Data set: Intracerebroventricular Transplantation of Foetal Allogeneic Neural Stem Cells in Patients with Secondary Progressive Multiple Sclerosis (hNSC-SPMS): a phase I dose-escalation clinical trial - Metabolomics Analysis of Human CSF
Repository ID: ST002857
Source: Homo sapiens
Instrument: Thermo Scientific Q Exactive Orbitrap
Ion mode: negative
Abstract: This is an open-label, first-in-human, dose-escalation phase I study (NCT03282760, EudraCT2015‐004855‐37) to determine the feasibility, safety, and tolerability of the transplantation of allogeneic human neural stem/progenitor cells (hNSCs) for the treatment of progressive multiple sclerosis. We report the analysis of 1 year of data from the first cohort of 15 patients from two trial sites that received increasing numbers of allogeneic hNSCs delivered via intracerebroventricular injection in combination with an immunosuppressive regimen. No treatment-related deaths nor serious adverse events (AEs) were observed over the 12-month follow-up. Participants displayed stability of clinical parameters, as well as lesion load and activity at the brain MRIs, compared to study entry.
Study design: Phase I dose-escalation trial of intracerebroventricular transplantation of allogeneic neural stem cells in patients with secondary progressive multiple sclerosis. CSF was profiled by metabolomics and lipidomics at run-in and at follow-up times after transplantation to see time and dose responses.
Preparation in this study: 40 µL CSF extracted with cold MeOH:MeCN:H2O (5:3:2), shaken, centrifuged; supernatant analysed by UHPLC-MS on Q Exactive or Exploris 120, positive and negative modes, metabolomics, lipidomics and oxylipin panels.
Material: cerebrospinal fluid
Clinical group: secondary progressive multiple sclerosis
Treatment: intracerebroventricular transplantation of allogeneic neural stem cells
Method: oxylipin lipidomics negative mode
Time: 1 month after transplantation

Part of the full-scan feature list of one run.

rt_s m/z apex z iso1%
44 540.7513 1.5e5 - -
44 151.0600 1.3e5 - -
44 292.8180 1.3e5 - -
44 134.0347 1.2e5 - -
44 294.8148 1.2e5 - -
44 207.0504 1.1e5 - -
44 151.0250 1.1e5 - -
44 100.9322 1.2e5 - -
44 395.0960 9.7e4 - -
44 115.9194 1.3e5 - -
44 130.9429 9.7e4 - -
45 791.4653 1.3e5 - -
45 721.1475 8.2e4 - -
45 658.5115 8.2e4 - -
45 789.4681 1.6e5 - -
45 787.4706 1.1e5 - -
45 156.8944 1.0e5 - -
45 199.0187 9.7e4 - -
45 630.5320 9.7e4 - -
45 685.4944 7.2e4 - -
45 125.0344 7.0e4 - -
45 350.7766 6.4e4 - -
45 242.9787 5.8e4 - -
45 197.0671 5.8e4 - -
45 154.0611 1.8e5 - -
45 232.9880 1.3e5 - -
45 166.8337 1.1e5 - -
45 404.6863 7.7e4 - -
45 136.0321 6.2e4 - -
45 468.6907 5.3e4 - -
45 410.7315 4.9e4 - -
46 339.8976 2.5e5 - -
46 341.8946 2.5e5 - -
46 170.8323 2.1e5 - -
46 168.8352 1.4e5 - -
46 274.9885 1.2e5 - -
46 564.7815 1.1e5 - -
46 172.8292 9.7e4 - -
46 566.7787 9.7e4 - -
46 343.8917 7.9e4 - -
46 259.0225 6.1e4 - -
46 227.9993 4.9e4 - -
46 257.8191 3.0e5 - -
46 253.8428 2.8e5 - -
46 228.9931 2.4e5 - -
46 255.8398 1.8e5 - -
46 219.8449 1.3e5 - -
46 259.8161 1.1e5 - -
46 267.9443 1.0e5 - -
46 221.8420 9.5e4 - -
46 217.8654 9.1e4 - -
46 626.7345 5.9e4 - -
46 355.8924 3.9e4 - -
46 244.8091 7.3e4 - -
46 398.6949 5.8e4 - -
46 422.6794 4.1e4 - -
46 784.5109 3.8e4 - -
47 262.7840 2.3e5 - -
47 304.7651 1.1e5 - -
47 183.0151 9.0e4 - -
47 583.6666 7.0e4 - -
47 178.8577 6.0e4 - -
47 212.0202 5.7e4 - -
47 440.6537 5.0e4 - -
47 159.8441 4.9e4 - -
47 494.6181 4.6e4 - -
47 157.8616 2.4e5 - -
47 154.8677 2.2e5 - -
47 156.8647 1.5e5 - -
47 151.8730 1.0e5 - -
47 168.8313 9.8e4 - -
47 137.8906 9.2e4 - -
47 322.7396 7.8e4 - -
47 436.6595 7.5e4 - -
47 438.6563 7.1e4 - -
47 302.7679 6.1e4 - -
47 316.8876 4.4e4 - -
47 118.8984 4.4e4 - -
47 318.7455 4.4e4 - -
47 197.5153 2.8e5 - -
47 196.0961 2.7e5 - -
47 135.8936 2.7e5 - -
47 167.8333 2.7e5 - -
47 250.9542 2.3e5 - -
47 195.5232 2.3e5 - -
47 117.9274 2.2e5 - -
47 200.0988 1.6e5 - -
47 264.7810 1.5e5 - -
47 173.8418 1.4e5 - -
47 260.7869 1.4e5 - -
47 199.5086 1.3e5 - -
47 132.8990 1.1e5 - -
47 528.7708 9.2e4 - -
47 320.7425 9.1e4 - -
47 642.6909 8.5e4 - -
47 170.8467 8.3e4 - -
47 584.7325 7.8e4 - -
47 118.9256 7.7e4 - -
47 105.0179 7.2e4 - -
47 586.7291 6.7e4 - -
